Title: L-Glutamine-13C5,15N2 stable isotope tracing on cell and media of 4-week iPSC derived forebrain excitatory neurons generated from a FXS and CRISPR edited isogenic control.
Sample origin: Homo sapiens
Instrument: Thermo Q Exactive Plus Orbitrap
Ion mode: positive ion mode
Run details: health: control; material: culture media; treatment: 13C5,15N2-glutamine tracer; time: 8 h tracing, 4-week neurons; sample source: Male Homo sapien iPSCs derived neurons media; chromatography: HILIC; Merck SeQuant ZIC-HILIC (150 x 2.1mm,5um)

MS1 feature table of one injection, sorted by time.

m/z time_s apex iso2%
234.185 722 7.7e4 -
106.028 722 5.7e4 -
118.087 723 8.2e5 -
183.975 723 1.8e5 -
201.973 723 1.8e5 -
160.097 723 1.2e5 -
107.071 723 8.5e4 -
209.139 723 8.2e4 -
127.050 723 7.9e4 -
111.044 723 6.9e4 -
222.921 723 6.6e4 -
87.056 723 6.1e4 -
159.100 723 5.9e4 -
137.060 725 7.9e5 -
137.080 725 5.1e5 -
95.061 725 4.7e5 -
137.019 725 3.2e5 -
223.955 725 1.9e5 -
453.343 725 1.0e5 -
171.145 725 8.7e4 -
122.097 725 7.4e4 -
209.190 725 5.5e4 -
144.982 726 8.6e5 -
137.078 726 7.8e5 -
128.954 726 5.2e5 -
137.054 726 4.9e5 -
164.930 726 4.1e5 -
137.086 726 4.1e5 -
122.081 726 2.3e5 -
177.102 726 1.6e5 -
144.927 726 1.2e5 -
95.069 726 8.9e4 -
161.079 726 8.7e4 -
92.050 726 7.9e4 -
205.004 726 7.8e4 -
284.961 726 7.3e4 -
106.053 726 6.4e4 -
124.041 728 1.6e5 -
217.950 728 1.2e5 -
93.057 729 2.8e5 -
